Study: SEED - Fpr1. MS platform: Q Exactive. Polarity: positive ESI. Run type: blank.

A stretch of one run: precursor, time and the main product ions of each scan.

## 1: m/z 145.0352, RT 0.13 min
56.965[4]; 62.929[3]; 84.960[100]; 85.963[3]; 86.956[1]; 97.008[4];
100.112[1]; 102.970[21]; 103.956[2]; 116.972[1]; 118.968[1]; 120.981[8];
121.966[19]; 122.019[55]; 138.992[1]

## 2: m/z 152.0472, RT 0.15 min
58.066[15]; 59.073[27]; 70.942[11]; 84.960[6]; 88.004[2]; 88.952[5];
89.060[1]; 92.900[2]; 92.949[1]; 97.008[1]; 100.024[7]; 102.948[1];
105.003[3]; 107.960[2]; 111.968[23]; 118.035[1]; 128.019[12]; 129.020[2];
129.979[9]; 130.017[2]; 146.030[2]; 152.047[100]

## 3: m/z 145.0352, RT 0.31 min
55.935[1]; 56.965[4]; 62.929[2]; 72.937[8]; 84.960[100]; 85.963[2];
86.956[1]; 90.948[4]; 97.008[3]; 102.970[22]; 103.956[1]; 108.958[1];
113.964[17]; 120.981[9]; 121.966[13]; 122.019[44]; 127.979[1]; 128.951[3];
130.982[2]; 131.974[8]

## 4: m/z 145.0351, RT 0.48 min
56.965[3]; 62.929[3]; 81.014[1]; 84.960[100]; 85.963[2]; 86.956[1];
97.008[5]; 102.970[22]; 103.956[2]; 104.008[1]; 120.981[8]; 121.966[21];
122.019[65]; 128.951[1]

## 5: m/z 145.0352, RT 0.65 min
56.965[4]; 62.929[3]; 84.960[100]; 85.963[3]; 86.956[1]; 97.008[5];
102.970[22]; 103.956[2]; 104.008[1]; 118.065[1]; 120.981[8]; 121.966[22];
122.019[69]

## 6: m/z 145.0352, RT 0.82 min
56.965[3]; 62.929[3]; 78.997[1]; 84.960[100]; 85.963[2]; 86.956[1];
97.008[5]; 102.970[22]; 103.955[2]; 104.009[1]; 120.981[8]; 121.966[20];
122.019[67]

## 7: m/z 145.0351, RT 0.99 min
56.965[3]; 62.930[4]; 78.997[1]; 84.960[100]; 85.963[3]; 86.956[1];
97.008[5]; 102.970[24]; 103.956[2]; 104.009[2]; 118.065[1]; 120.981[10];
121.966[20]; 122.019[72]; 123.023[1]

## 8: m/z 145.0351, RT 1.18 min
56.965[4]; 62.929[3]; 81.014[1]; 84.960[100]; 85.963[3]; 86.956[1];
90.020[1]; 97.008[5]; 102.970[20]; 103.955[2]; 104.009[2]; 120.981[10];
121.966[21]; 122.019[76]

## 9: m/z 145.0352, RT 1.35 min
56.965[3]; 62.929[4]; 78.997[1]; 81.014[1]; 84.960[100]; 85.963[3];
86.956[1]; 86.964[1]; 97.008[5]; 102.970[23]; 103.956[2]; 104.009[1];
120.981[9]; 121.966[22]; 122.019[76]

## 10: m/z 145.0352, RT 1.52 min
56.965[4]; 62.929[3]; 78.997[1]; 81.014[2]; 84.960[100]; 85.963[3];
86.956[1]; 97.008[6]; 102.970[22]; 103.955[3]; 104.009[1]; 120.981[8];
121.966[22]; 122.019[76]; 123.023[1]; 135.008[1]

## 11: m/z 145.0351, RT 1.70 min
56.965[4]; 62.929[4]; 81.014[2]; 84.960[100]; 85.963[2]; 86.956[1];
97.008[5]; 102.970[22]; 103.955[2]; 104.009[2]; 120.981[8]; 121.966[24];
122.019[76]; 123.023[1]

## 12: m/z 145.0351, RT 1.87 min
56.965[4]; 62.929[4]; 78.997[1]; 84.960[100]; 85.963[2]; 86.956[1];
97.008[6]; 102.970[23]; 103.956[3]; 104.008[2]; 120.981[8]; 121.966[28];
122.019[84]; 123.023[2]

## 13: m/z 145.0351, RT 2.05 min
56.965[4]; 62.929[6]; 78.997[2]; 81.015[2]; 84.960[96]; 85.963[3];
86.956[1]; 97.008[6]; 102.970[22]; 103.956[4]; 104.009[2]; 120.981[8];
121.966[43]; 122.019[100]; 123.023[2]; 135.008[1]

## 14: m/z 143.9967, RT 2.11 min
56.965[5]; 62.929[2]; 70.013[4]; 79.018[28]; 84.960[100]; 88.023[16];
97.008[4]; 102.970[20]; 103.955[1]; 120.024[9]; 120.981[8]; 121.966[15];
122.019[26]; 143.996[1]

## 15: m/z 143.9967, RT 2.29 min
56.965[7]; 62.929[3]; 70.013[7]; 79.018[46]; 84.960[100]; 88.023[24];
97.008[4]; 102.970[22]; 103.955[1]; 120.024[8]; 120.981[9]; 121.966[18];
122.019[27]; 143.997[1]

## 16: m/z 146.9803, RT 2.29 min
64.928[14]; 69.034[12]; 72.081[4]; 83.049[2]; 84.960[8]; 85.028[4];
86.964[1]; 88.953[9]; 97.008[12]; 105.954[8]; 111.045[2]; 118.065[2];
120.023[8]; 121.966[2]; 122.019[6]; 122.969[3]; 123.023[4]; 123.964[100];
124.015[38]; 130.008[2]; 142.026[5]; 146.981[4]

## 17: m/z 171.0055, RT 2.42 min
71.930[1]; 72.937[2]; 84.960[3]; 87.044[8]; 89.940[5]; 90.903[8];
99.003[8]; 104.009[1]; 107.950[6]; 113.964[1]; 122.019[62]; 125.961[8];
130.039[1]; 130.966[14]; 131.930[8]; 131.951[1]; 131.975[2]; 132.004[23];
148.977[31]; 149.940[19]; 149.961[4]; 150.014[100]

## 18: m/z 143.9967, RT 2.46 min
56.965[8]; 62.929[3]; 70.013[12]; 79.018[73]; 84.960[100]; 88.023[38];
97.008[4]; 97.028[2]; 102.970[22]; 103.955[2]; 120.024[9]; 120.981[9];
121.966[20]; 122.019[29]; 143.997[2]

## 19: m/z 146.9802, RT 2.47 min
57.034[1]; 64.928[18]; 69.034[12]; 72.081[4]; 83.049[3]; 84.960[7];
86.956[1]; 88.953[8]; 97.008[11]; 105.954[9]; 111.044[2]; 118.065[2];
120.024[4]; 121.966[3]; 122.019[9]; 122.969[2]; 123.022[4]; 123.964[100];
124.015[36]; 130.007[3]; 142.025[5]; 146.981[4]

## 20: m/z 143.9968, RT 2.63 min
56.965[11]; 61.008[1]; 62.929[4]; 70.013[16]; 79.018[100]; 84.960[99];
88.023[51]; 97.008[5]; 97.028[2]; 102.970[22]; 103.956[2]; 120.024[10];
120.981[9]; 121.966[26]; 122.019[35]; 125.986[1]; 143.997[2]

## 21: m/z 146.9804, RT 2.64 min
64.928[17]; 64.955[1]; 69.034[8]; 72.081[3]; 83.049[4]; 84.960[7];
85.028[2]; 88.952[7]; 92.018[1]; 97.008[9]; 102.970[1]; 105.954[11];
111.044[1]; 118.065[4]; 122.019[8]; 122.969[2]; 123.023[4]; 123.964[100];
124.015[32]; 130.008[2]; 142.026[5]; 146.981[4]

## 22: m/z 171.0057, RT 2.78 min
71.930[1]; 72.937[1]; 80.993[1]; 84.960[1]; 87.044[7]; 89.940[4];
90.903[6]; 99.003[10]; 107.950[6]; 113.964[1]; 122.019[65]; 125.961[6];
130.039[2]; 130.967[11]; 131.930[6]; 131.975[2]; 132.004[20]; 148.977[26];
149.941[16]; 149.980[3]; 150.014[100]; 151.018[1]

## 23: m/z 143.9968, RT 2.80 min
56.965[9]; 62.929[3]; 70.013[16]; 79.018[100]; 81.014[1]; 84.960[66];
88.023[48]; 97.008[3]; 97.028[1]; 102.970[15]; 103.956[2]; 120.024[8];
120.981[6]; 121.966[22]; 122.019[25]; 143.997[1]

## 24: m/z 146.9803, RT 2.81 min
57.034[1]; 64.928[15]; 69.034[9]; 72.081[1]; 83.049[3]; 84.960[6];
85.029[3]; 86.956[1]; 88.953[5]; 92.018[1]; 97.008[8]; 102.970[1];
105.954[8]; 120.024[1]; 121.966[3]; 122.019[8]; 123.023[4]; 123.964[100];
124.015[32]; 130.007[3]; 142.025[5]; 146.980[4]

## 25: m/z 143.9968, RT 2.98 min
56.965[10]; 62.929[3]; 70.013[17]; 79.018[100]; 80.016[1]; 81.014[1];
84.960[59]; 88.023[52]; 97.008[3]; 97.028[2]; 102.970[12]; 103.956[2];
120.024[7]; 120.981[6]; 121.966[23]; 122.019[25]

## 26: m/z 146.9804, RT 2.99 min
57.034[1]; 64.928[15]; 69.034[7]; 72.081[1]; 83.013[1]; 83.049[3];
84.960[6]; 85.029[1]; 88.953[5]; 92.018[1]; 97.008[6]; 105.954[8];
111.044[1]; 118.065[1]; 120.024[1]; 121.966[2]; 122.019[6]; 123.023[3];
123.964[100]; 124.015[31]; 142.026[3]; 146.981[4]

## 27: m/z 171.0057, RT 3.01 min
87.044[11]; 89.940[3]; 90.903[5]; 90.947[1]; 97.008[2]; 99.003[9];
107.950[3]; 113.963[1]; 122.019[59]; 125.961[4]; 130.966[11]; 131.930[5];
131.974[1]; 132.004[21]; 148.977[21]; 149.941[13]; 150.014[100]

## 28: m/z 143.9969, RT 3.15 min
56.965[10]; 62.929[3]; 70.013[16]; 79.018[100]; 81.014[1]; 84.960[51];
88.023[48]; 97.008[3]; 97.029[2]; 102.970[11]; 103.956[2]; 120.024[6];
120.981[4]; 121.966[20]; 122.019[21]

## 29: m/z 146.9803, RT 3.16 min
55.055[1]; 64.928[15]; 64.955[1]; 69.034[7]; 83.013[3]; 83.049[1];
84.960[5]; 85.029[3]; 88.953[4]; 97.008[5]; 105.954[8]; 118.065[1];
120.023[1]; 121.966[3]; 122.019[6]; 123.023[2]; 123.964[100]; 124.015[27];
142.025[4]; 146.981[1]

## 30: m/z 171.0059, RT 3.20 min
87.044[8]; 89.940[2]; 90.903[5]; 99.003[11]; 104.009[1]; 107.951[4];
113.964[1]; 122.019[58]; 125.961[5]; 130.040[1]; 130.966[9]; 131.930[6];
132.004[18]; 148.977[19]; 149.941[14]; 149.961[2]; 150.014[100]; 151.018[2]

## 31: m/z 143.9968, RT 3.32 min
56.965[9]; 62.929[3]; 70.013[17]; 79.018[100]; 84.960[36]; 88.023[47];
91.028[1]; 97.008[2]; 97.028[2]; 102.970[8]; 103.956[2]; 120.024[5];
120.981[3]; 121.966[18]; 122.019[18]

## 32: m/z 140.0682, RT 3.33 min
56.965[82]; 70.942[1]; 74.097[59]; 75.100[2]; 80.945[4]; 85.076[2];
97.029[2]; 97.991[4]; 98.956[1]; 98.984[3]; 100.024[2]; 111.968[3];
112.087[4]; 112.967[2]; 113.964[2]; 114.089[6]; 116.002[3]; 116.966[23];
117.966[2]; 118.035[2]; 129.979[2]; 140.068[100]

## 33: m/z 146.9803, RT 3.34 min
64.928[16]; 69.034[8]; 83.013[2]; 83.049[2]; 84.960[6]; 85.028[1];
88.953[4]; 92.018[1]; 97.007[5]; 105.954[10]; 121.966[3]; 122.019[5];
122.970[2]; 123.022[4]; 123.964[100]; 124.015[26]; 142.025[2]; 146.980[1]

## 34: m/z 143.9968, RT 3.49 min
56.965[9]; 62.929[3]; 70.013[17]; 79.018[100]; 81.014[1]; 84.960[29];
85.018[1]; 88.023[48]; 97.008[2]; 97.028[2]; 102.970[7]; 103.955[1];
120.024[4]; 120.981[3]; 121.966[17]; 122.019[15]

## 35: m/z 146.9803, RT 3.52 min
64.928[16]; 69.034[5]; 83.013[3]; 84.960[4]; 85.029[1]; 88.953[3];
92.018[2]; 97.008[4]; 105.954[8]; 118.065[1]; 121.966[4]; 122.019[5];
122.970[2]; 123.023[3]; 123.964[100]; 124.015[26]; 142.026[3]; 146.981[4]

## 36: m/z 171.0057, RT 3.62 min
87.044[7]; 89.940[2]; 90.903[3]; 99.003[10]; 104.009[1]; 107.951[3];
122.019[57]; 125.961[4]; 130.966[6]; 131.930[4]; 131.974[2]; 132.004[18];
148.977[13]; 149.940[11]; 150.014[100]

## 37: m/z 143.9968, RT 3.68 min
56.965[9]; 62.929[3]; 70.013[17]; 79.018[100]; 81.014[1]; 84.960[26];
88.023[46]; 97.008[2]; 97.028[2]; 102.970[6]; 103.956[2]; 120.024[3];
120.981[2]; 121.966[17]; 122.019[13]

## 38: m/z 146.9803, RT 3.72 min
64.928[17]; 69.034[6]; 83.013[2]; 83.049[1]; 84.960[5]; 88.953[3];
92.018[1]; 97.008[3]; 105.954[8]; 121.966[3]; 122.019[5]; 122.969[2];
123.023[3]; 123.964[100]; 124.015[23]; 124.967[2]; 142.026[3]; 146.981[2]

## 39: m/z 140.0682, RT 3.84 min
56.965[100]; 58.961[2]; 74.097[59]; 74.975[2]; 80.945[2]; 85.076[4];
97.991[7]; 98.071[1]; 98.984[2]; 100.024[2]; 111.968[2]; 112.087[4];
112.967[2]; 113.964[2]; 114.089[6]; 116.002[4]; 116.965[12]; 116.972[4];
140.068[94]

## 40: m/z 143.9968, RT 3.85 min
56.965[8]; 62.929[3]; 70.013[16]; 79.018[100]; 81.014[1]; 84.960[21];
88.023[48]; 91.028[1]; 97.008[1]; 97.028[1]; 102.970[4]; 103.955[2];
120.024[2]; 120.981[2]; 121.966[17]; 122.019[13]

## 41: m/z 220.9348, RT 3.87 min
51.946[3]; 90.977[100]; 135.899[3]; 171.878[4]; 174.985[25]; 178.120[4];
198.001[14]

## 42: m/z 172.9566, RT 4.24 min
87.044[11]; 89.940[2]; 90.903[5]; 97.007[2]; 99.003[10]; 104.008[2];
107.950[2]; 122.019[60]; 125.962[3]; 130.039[2]; 130.967[6]; 131.930[4];
132.004[21]; 148.977[11]; 149.940[10]; 150.014[100]

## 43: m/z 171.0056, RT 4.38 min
87.044[12]; 89.940[1]; 90.903[4]; 97.008[2]; 99.003[11]; 104.009[1];
107.951[2]; 122.019[64]; 125.962[2]; 130.039[2]; 130.967[6]; 131.930[4];
132.004[24]; 148.977[10]; 149.941[10]; 150.014[100]; 151.017[1]

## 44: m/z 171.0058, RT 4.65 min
87.044[13]; 90.903[3]; 97.008[2]; 99.003[9]; 104.009[2]; 107.950[2];
122.019[58]; 125.961[2]; 130.039[2]; 130.966[4]; 131.930[5]; 132.004[23];
148.977[10]; 149.940[10]; 150.014[100]; 151.017[2]

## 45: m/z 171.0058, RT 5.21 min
87.044[16]; 90.904[5]; 97.007[1]; 99.003[11]; 107.951[1]; 122.019[64];
125.962[3]; 130.040[1]; 130.967[3]; 131.930[4]; 132.004[20]; 148.977[8];
149.941[13]; 150.014[100]; 151.018[2]

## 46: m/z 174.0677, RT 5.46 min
55.055[3]; 69.034[5]; 72.081[2]; 84.960[12]; 87.044[2]; 92.950[3];
97.008[2]; 99.003[15]; 102.970[3]; 113.964[6]; 122.019[67]; 130.040[6];
131.930[2]; 132.003[17]; 133.928[2]; 141.959[2]; 146.997[3]; 149.941[7];
150.014[100]; 150.941[2]; 151.018[6]; 151.938[13]

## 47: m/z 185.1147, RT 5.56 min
84.960[100]; 97.991[3]; 102.970[20]; 105.034[2]; 106.037[3]; 113.964[4];
114.956[6]; 115.964[4]; 116.002[3]; 116.972[10]; 117.980[21]; 120.981[8];
125.986[3]; 132.967[6]; 133.974[3]; 134.012[6]; 135.008[3]; 143.997[16];
161.970[5]; 162.007[23]; 163.003[3]; 185.114[4]

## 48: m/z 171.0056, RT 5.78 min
87.044[31]; 88.047[2]; 90.903[9]; 99.003[11]; 107.950[2]; 122.019[58];
125.961[4]; 128.144[1]; 129.031[2]; 130.966[6]; 131.930[8]; 132.004[21];
132.903[1]; 148.977[11]; 149.941[25]; 150.014[100]; 151.018[2]

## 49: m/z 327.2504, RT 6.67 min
80.948[9]; 89.060[6]; 95.016[37]; 133.065[9]; 207.888[6]; 225.894[5];
263.877[7]; 281.887[5]; 310.308[30]; 327.248[100]

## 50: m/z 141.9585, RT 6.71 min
56.965[7]; 70.013[15]; 72.937[2]; 79.018[100]; 85.076[2]; 88.023[51];
90.948[1]; 97.028[2]; 112.087[3]; 113.964[5]; 118.967[2]; 131.974[2]

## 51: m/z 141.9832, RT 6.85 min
56.965[8]; 70.013[17]; 72.937[1]; 79.018[100]; 85.076[2]; 88.023[50];
97.028[2]; 112.087[2]; 113.964[3]; 118.967[2]; 131.974[1]

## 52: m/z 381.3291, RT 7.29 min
58.961[2]; 80.948[4]; 82.945[3]; 84.961[3]; 90.977[4]; 129.048[20];
145.042[22]; 203.870[3]; 294.216[3]; 363.321[6]; 381.330[100]

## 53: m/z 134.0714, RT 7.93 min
51.941[1]; 71.030[1]; 79.055[1]; 80.996[3]; 89.002[32]; 90.001[100];
91.001[33]; 98.007[16]; 99.006[62]; 100.006[22]; 101.011[13]; 102.010[3];
108.011[4]; 110.016[4]; 113.017[5]; 117.960[8]; 118.960[3]; 119.957[21];
120.965[7]; 121.957[6]; 123.965[3]; 134.071[26]

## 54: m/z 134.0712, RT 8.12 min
64.928[1]; 71.030[3]; 80.996[2]; 89.002[29]; 90.001[100]; 91.001[36];
98.007[18]; 99.006[65]; 100.006[19]; 101.011[16]; 102.010[4]; 108.012[3];
110.016[3]; 113.017[2]; 116.071[1]; 117.960[8]; 118.960[3]; 119.957[22];
120.965[5]; 121.957[7]; 121.966[1]; 134.072[29]

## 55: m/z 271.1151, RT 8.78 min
83.112[4]; 90.977[5]; 135.003[18]; 145.837[5]; 166.077[4]; 180.807[3];
184.889[73]; 189.114[5]; 225.111[5]; 230.140[9]; 271.115[100]

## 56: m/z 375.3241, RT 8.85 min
80.948[19]; 90.977[42]; 123.063[6]; 127.900[5]; 140.068[6]; 158.964[6];
265.718[5]; 277.028[5]; 281.146[5]; 294.705[5]; 296.059[5]; 375.325[100]

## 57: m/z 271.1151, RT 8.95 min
90.977[3]; 103.860[2]; 124.087[2]; 135.003[12]; 148.087[3]; 184.007[3];
184.889[52]; 185.889[5]; 271.115[100]

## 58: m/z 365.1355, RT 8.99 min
62.982[5]; 80.948[7]; 82.945[11]; 89.060[5]; 90.977[28]; 129.987[9];
140.068[8]; 184.889[100]; 365.135[46]

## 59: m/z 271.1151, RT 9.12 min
57.070[3]; 71.086[3]; 135.003[26]; 148.088[4]; 184.889[73]; 185.889[5];
186.886[3]; 222.991[3]; 230.141[6]; 271.115[100]

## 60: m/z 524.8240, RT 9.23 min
53.065[5]; 70.892[6]; 82.945[7]; 89.060[7]; 107.967[6]; 162.998[6];
184.889[100]; 252.877[67]; 320.863[31]; 433.172[6]; 479.452[8]

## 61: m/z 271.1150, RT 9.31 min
135.003[28]; 150.948[2]; 162.998[13]; 184.889[33]; 189.114[3]; 225.110[8];
230.139[4]; 271.115[100]
